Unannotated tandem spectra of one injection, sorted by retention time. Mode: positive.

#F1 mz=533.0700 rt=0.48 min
210.053, 5; 222.046, 7; 222.956, 6; 236.970, 5; 239.011, 6; 251.983, 8; 264.988, 38; 280.015, 13; 324.000, 100; 325.011, 16; 353.031, 7; 367.990, 29; 369.003, 14; 369.118, 13.

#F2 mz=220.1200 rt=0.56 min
56.966, 14; 84.960, 10; 90.055, 100; 90.977, 18; 116.036, 12; 124.077, 14; 158.061, 10; 172.955, 10; 173.038, 33; 174.042, 9; 174.988, 15; 175.087, 27; 184.097, 22; 193.039, 29; 198.004, 9; 202.108, 33; 211.052, 12; 220.120, 29.

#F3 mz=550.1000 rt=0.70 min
146.062, 15; 188.071, 100; 189.074, 13; 205.097, 30; 206.104, 6; 302.024, 7; 346.009, 9.

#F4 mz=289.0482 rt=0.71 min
56.966, 6; 84.960, 5; 174.025, 5; 192.036, 11; 215.052, 6; 217.065, 15; 235.075, 8; 243.047, 6; 261.028, 5; 261.054, 100; 262.057, 13; 279.064, 33.

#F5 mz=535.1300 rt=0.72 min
74.983, 4; 188.073, 20; 225.056, 10; 243.067, 12; 287.054, 40; 305.067, 6; 331.044, 100; 332.054, 7; 387.775, 6; 446.377, 6; 473.664, 6.

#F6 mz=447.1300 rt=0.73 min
139.966, 4; 188.073, 9; 217.067, 14; 230.881, 5; 261.054, 100; 262.062, 6; 279.069, 34; 402.119, 5.

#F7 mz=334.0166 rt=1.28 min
178.019, 14; 180.035, 11; 196.030, 9; 198.046, 21; 206.015, 29; 224.026, 97; 242.037, 12; 287.984, 100; 306.000, 27.

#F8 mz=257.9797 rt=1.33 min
57.071, 4; 62.983, 15; 84.960, 6; 104.108, 17; 125.937, 6; 194.022, 21; 194.946, 16; 210.044, 24; 217.963, 18; 234.951, 100; 235.954, 13; 236.953, 6; 254.037, 18.

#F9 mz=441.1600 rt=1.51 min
217.078, 5; 321.127, 16; 395.159, 100; 396.169, 15.

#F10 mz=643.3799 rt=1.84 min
67.027, 7; 79.961, 5; 83.924, 5; 102.091, 100; 103.096, 10; 123.118, 11; 210.084, 7; 260.115, 25; 431.382, 7; 623.283, 7.

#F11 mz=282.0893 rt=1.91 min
92.049, 15; 93.053, 4; 108.044, 31; 109.048, 9; 122.071, 5; 124.087, 67; 125.091, 18; 157.015, 5; 158.007, 45; 159.010, 11; 204.044, 7; 205.047, 14; 206.039, 100; 207.043, 22; 213.113, 7; 282.089, 40.

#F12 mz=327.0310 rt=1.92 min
163.008, 6; 181.017, 38; 199.028, 81; 200.034, 5; 206.014, 7; 217.038, 10; 224.025, 6; 244.978, 11; 262.963, 4; 262.989, 100; 263.909, 9; 263.997, 8; 280.999, 89; 282.007, 8; 283.002, 5; 286.004, 20; 299.014, 5; 304.016, 16.

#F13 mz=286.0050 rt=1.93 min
181.017, 42; 183.035, 5; 184.007, 4; 199.028, 100; 200.033, 8; 217.042, 15; 244.983, 10; 262.989, 84; 263.908, 10; 263.996, 5; 280.999, 60.

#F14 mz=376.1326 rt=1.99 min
145.040, 14; 238.097, 100; 239.101, 20.

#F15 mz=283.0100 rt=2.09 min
106.065, 11; 117.057, 22; 131.062, 10; 134.060, 9; 143.073, 25; 158.084, 7; 195.092, 20; 223.950, 5; 223.970, 92; 224.118, 13; 224.974, 11; 225.968, 66; 237.002, 6; 252.113, 30; 265.954, 5; 265.980, 100; 266.984, 18; 267.978, 79.

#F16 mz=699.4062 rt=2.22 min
84.082, 15; 102.092, 4; 123.118, 19; 145.052, 19; 159.067, 6; 202.107, 100; 203.113, 6; 216.123, 47; 284.188, 6; 298.203, 6; 485.292, 5.

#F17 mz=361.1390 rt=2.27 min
149.024, 7; 178.088, 9; 200.098, 8; 218.157, 5; 227.121, 22; 241.099, 6; 255.116, 47; 273.123, 100; 274.130, 24; 283.107, 46; 301.116, 54; 302.124, 7; 315.138, 10; 320.903, 5; 333.147, 17; 338.913, 6; 343.135, 8; 361.141, 34.

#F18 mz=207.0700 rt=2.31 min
84.960, 100; 102.970, 24; 120.981, 10; 125.986, 16; 143.997, 51; 162.007, 6; 184.969, 13; 189.078, 6; 203.938, 7.

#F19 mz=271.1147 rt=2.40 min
271.114, 100.

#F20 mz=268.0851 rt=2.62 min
186.115, 10; 227.059, 45; 245.046, 5; 245.069, 100; 246.076, 12; 263.080, 47.

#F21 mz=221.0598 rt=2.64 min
56.965, 12; 58.066, 9; 89.917, 5; 90.977, 56; 123.082, 5; 124.980, 6; 149.025, 28; 157.019, 21; 174.987, 35; 175.028, 100; 176.981, 85; 193.039, 42; 194.993, 13; 198.004, 26; 199.997, 100.

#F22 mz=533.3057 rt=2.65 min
84.081, 4; 102.091, 100; 123.118, 13.

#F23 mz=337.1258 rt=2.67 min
86.097, 7; 102.092, 5; 104.102, 5; 104.108, 21; 123.118, 9; 184.076, 18; 200.891, 4; 202.110, 7; 204.026, 4; 232.021, 5; 240.080, 4; 297.879, 9; 313.757, 4; 315.889, 27; 337.125, 100.

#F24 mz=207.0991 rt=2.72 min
84.960, 100; 102.970, 22; 120.981, 9; 125.986, 17; 143.997, 45; 162.007, 6; 184.969, 6; 203.938, 5.

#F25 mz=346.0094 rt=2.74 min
70.066, 16; 112.099, 100; 130.968, 5; 143.095, 6; 157.007, 6; 162.011, 5; 172.031, 11; 174.010, 9; 186.047, 6; 188.072, 5; 212.029, 5; 217.027, 19; 230.002, 10; 243.008, 8; 302.018, 46; 303.023, 8; 346.013, 9.

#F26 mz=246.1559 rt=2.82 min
124.087, 17; 178.120, 20; 205.131, 100; 206.134, 15.

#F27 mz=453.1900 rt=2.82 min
237.247, 5; 279.323, 5; 317.726, 5; 413.270, 6; 453.186, 100.

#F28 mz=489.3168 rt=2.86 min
102.091, 100; 123.118, 23; 140.097, 5; 150.937, 5; 489.318, 34.

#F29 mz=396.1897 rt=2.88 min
94.065, 5; 119.061, 9; 134.061, 10; 212.118, 88; 213.124, 7; 274.883, 4; 295.078, 5; 313.382, 4; 378.187, 22; 379.188, 5; 396.191, 100.

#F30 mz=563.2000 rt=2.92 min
53.346, 4; 53.668, 5; 56.514, 5; 63.272, 5; 69.626, 5; 82.382, 5; 85.468, 6; 87.519, 5; 90.455, 4; 97.304, 5; 107.644, 5; 131.304, 5; 161.704, 6; 446.671, 6; 509.045, 6; 563.198, 100.

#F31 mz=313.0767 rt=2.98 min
92.049, 26; 93.052, 9; 108.044, 49; 109.048, 20; 154.061, 4; 155.069, 6; 156.011, 39; 156.077, 100; 157.015, 33; 157.081, 39; 158.006, 46; 158.082, 6; 218.023, 6; 219.026, 7; 220.018, 9; 245.103, 15; 246.106, 20; 313.077, 96.

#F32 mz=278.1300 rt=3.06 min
55.935, 11; 108.046, 6; 124.087, 13; 149.023, 11; 156.011, 11; 169.936, 8; 183.912, 14; 201.923, 13; 203.941, 6; 204.044, 26; 213.923, 100; 214.923, 8; 221.118, 5; 231.933, 24; 233.136, 6; 236.118, 13; 236.938, 16; 278.128, 75.

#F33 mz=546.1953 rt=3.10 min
90.121, 5; 164.924, 7; 172.133, 6; 172.943, 45; 190.956, 31; 195.961, 32; 213.971, 8; 361.175, 24; 379.181, 7; 423.117, 8; 441.126, 100; 442.136, 33; 459.136, 83; 460.147, 28; 477.156, 12.

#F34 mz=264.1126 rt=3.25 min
87.045, 48; 105.070, 40; 105.078, 34; 135.005, 60; 143.062, 100; 158.082, 53; 161.027, 38.

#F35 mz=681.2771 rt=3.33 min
137.992, 5; 152.072, 12; 163.087, 6; 164.096, 6; 187.088, 11; 190.088, 8; 205.099, 13; 299.108, 14; 299.138, 100; 300.147, 24; 323.083, 6; 409.142, 6; 411.160, 7; 429.174, 27; 430.171, 7; 474.688, 6; 497.598, 7; 649.257, 10.

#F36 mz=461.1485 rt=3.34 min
112.992, 4; 131.001, 10; 149.014, 6; 207.036, 4; 225.046, 5; 341.106, 32; 342.110, 10; 397.140, 4; 415.090, 5; 415.143, 100; 416.147, 28.

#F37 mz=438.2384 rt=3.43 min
54.018, 3; 56.984, 3; 58.934, 4; 92.871, 4; 119.062, 5; 123.117, 4; 134.061, 5; 192.185, 4; 199.025, 8; 209.873, 5; 212.118, 64; 213.124, 10; 217.031, 32; 224.056, 4; 245.154, 21; 420.233, 8; 438.237, 100.

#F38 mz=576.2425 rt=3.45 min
95.086, 4; 142.940, 5; 154.934, 15; 172.945, 54; 190.953, 35; 195.962, 21; 213.972, 23; 216.971, 5; 262.112, 4; 281.229, 7; 435.161, 15; 436.772, 5; 453.169, 24; 454.175, 4; 471.172, 100; 472.177, 27; 489.183, 54; 490.195, 19.

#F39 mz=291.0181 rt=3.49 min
55.935, 18; 114.056, 5; 132.066, 29; 133.065, 100; 134.068, 12; 160.060, 48; 183.012, 13; 194.006, 13; 209.997, 10; 223.979, 6; 224.016, 14; 224.040, 5; 225.046, 9; 228.009, 10; 268.002, 34; 269.010, 6; 286.013, 11.

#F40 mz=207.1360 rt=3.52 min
84.960, 100; 102.970, 22; 120.981, 10; 125.986, 15; 143.997, 45; 162.007, 5.

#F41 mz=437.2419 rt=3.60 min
98.096, 10; 156.138, 22; 174.149, 100; 175.155, 8; 196.133, 6; 437.241, 78.

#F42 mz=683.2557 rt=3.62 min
148.077, 28; 162.093, 28; 172.076, 38; 188.073, 29; 190.086, 100; 199.090, 22; 205.100, 24; 231.116, 23; 269.096, 21; 271.112, 33; 299.107, 22; 315.102, 96; 315.138, 22; 316.106, 24; 317.113, 41; 333.144, 73; 461.155, 37; 511.198, 32.

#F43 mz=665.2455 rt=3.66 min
101.024, 9; 162.057, 9; 187.089, 10; 188.070, 100; 189.074, 14; 205.100, 10; 215.085, 6; 232.087, 10; 233.092, 40; 269.091, 19; 291.102, 7; 297.090, 6; 315.101, 54; 315.138, 80; 316.104, 14; 316.142, 17; 333.108, 20; 443.152, 10.

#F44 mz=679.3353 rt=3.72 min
124.077, 5; 166.088, 18; 184.075, 5; 192.102, 100; 193.108, 6; 194.121, 16; 204.105, 7; 220.099, 16; 264.090, 20; 266.105, 19; 291.174, 5; 301.157, 7; 303.174, 14; 317.191, 17; 343.172, 15; 389.177, 21.

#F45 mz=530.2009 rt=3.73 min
154.932, 12; 172.943, 43; 190.953, 35; 195.959, 31; 213.969, 26; 327.162, 7; 345.173, 9; 363.184, 7; 407.119, 15; 425.130, 33; 426.133, 9; 443.141, 100; 444.144, 26; 445.139, 7; 466.157, 5; 484.168, 5.

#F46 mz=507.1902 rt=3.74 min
115.965, 8; 121.103, 25; 154.934, 8; 172.945, 45; 190.956, 42; 195.959, 35; 199.115, 20; 213.970, 35; 232.978, 6; 255.178, 6; 270.197, 92; 283.065, 5; 345.140, 19; 363.190, 6; 407.128, 19; 425.132, 39; 443.143, 100; 444.152, 26.

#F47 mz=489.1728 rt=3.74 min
154.934, 5; 172.945, 27; 190.954, 22; 195.962, 10; 327.167, 5; 345.178, 8; 363.187, 5; 407.129, 14; 425.131, 32; 426.141, 4; 443.141, 100; 444.145, 23.

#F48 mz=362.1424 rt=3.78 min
91.054, 100; 92.058, 9; 121.032, 27; 178.086, 12; 181.101, 6; 268.133, 24; 269.135, 6.

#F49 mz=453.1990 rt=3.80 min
74.044, 4; 95.087, 4; 142.941, 23; 143.896, 5; 212.121, 20; 413.272, 10; 453.198, 100.

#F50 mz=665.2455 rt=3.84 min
101.024, 17; 162.057, 13; 187.086, 19; 188.071, 97; 205.097, 28; 215.085, 14; 229.101, 14; 233.092, 54; 269.091, 21; 291.102, 15; 315.101, 96; 315.138, 100; 316.105, 17; 316.142, 23; 333.108, 27; 443.147, 27; 511.197, 29; 529.217, 14.

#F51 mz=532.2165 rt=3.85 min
136.923, 8; 154.932, 24; 172.943, 100; 190.953, 75; 195.959, 89; 213.969, 76; 347.191, 5; 365.206, 7; 427.146, 25; 428.157, 9; 445.157, 72; 446.159, 21; 486.185, 24; 487.195, 7.

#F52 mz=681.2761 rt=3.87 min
152.073, 27; 299.107, 5; 299.138, 100; 300.144, 26; 301.159, 11; 411.161, 4; 429.165, 25; 430.178, 10.

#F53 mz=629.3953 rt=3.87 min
76.040, 5; 109.102, 5; 135.118, 5; 158.083, 5; 161.134, 5; 201.166, 5; 215.182, 5; 253.199, 14; 299.138, 100; 339.272, 6; 351.138, 11; 381.316, 20; 399.325, 29; 400.335, 5; 414.300, 52; 415.311, 18; 425.176, 6; 432.319, 13.

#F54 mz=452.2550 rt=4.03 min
81.070, 4; 94.065, 9; 119.061, 6; 134.062, 19; 212.118, 91; 213.123, 10; 434.251, 18; 435.252, 5; 452.255, 100.

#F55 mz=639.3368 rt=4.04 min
81.070, 4; 127.040, 5; 145.102, 4; 147.119, 15; 173.134, 4; 253.195, 100; 254.202, 17; 271.210, 39; 272.212, 5; 412.258, 4; 447.247, 20; 448.259, 4; 622.321, 5.

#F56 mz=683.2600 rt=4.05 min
162.057, 16; 172.076, 35; 188.072, 31; 190.088, 14; 215.084, 20; 229.099, 17; 231.116, 25; 271.109, 15; 299.106, 23; 299.143, 26; 300.146, 28; 315.098, 100; 315.137, 24; 316.105, 21; 317.117, 24; 333.144, 41; 511.195, 36; 529.220, 19.

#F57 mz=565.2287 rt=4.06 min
148.078, 17; 162.094, 15; 164.095, 30; 172.076, 26; 189.104, 9; 190.089, 19; 199.090, 18; 207.113, 51; 215.084, 7; 229.097, 25; 257.094, 13; 313.118, 43; 314.124, 7; 341.113, 100; 342.123, 21; 359.124, 88; 360.133, 16; 511.197, 28.

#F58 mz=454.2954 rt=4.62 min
116.070, 21; 175.114, 8; 283.140, 6; 283.168, 100; 284.172, 22; 339.231, 63; 340.234, 15.

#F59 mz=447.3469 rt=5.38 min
67.054, 51; 69.070, 66; 81.070, 98; 83.086, 56; 93.071, 50; 95.085, 98; 107.085, 54; 109.101, 68; 119.086, 66; 121.101, 53; 133.101, 53; 184.073, 68; 387.326, 62; 401.342, 62; 411.326, 88; 413.341, 76; 429.336, 85; 447.353, 100.

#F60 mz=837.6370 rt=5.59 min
86.096, 22; 125.000, 4; 146.982, 15; 184.073, 100; 185.077, 6.

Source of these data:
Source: Homo sapiens
Instrument: Q Exactive
Study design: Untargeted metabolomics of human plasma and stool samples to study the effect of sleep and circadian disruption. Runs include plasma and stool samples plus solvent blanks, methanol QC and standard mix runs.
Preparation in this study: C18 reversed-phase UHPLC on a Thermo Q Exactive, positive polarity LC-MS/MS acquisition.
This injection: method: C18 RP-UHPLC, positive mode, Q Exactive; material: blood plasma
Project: ONR HumanStudy
Accession: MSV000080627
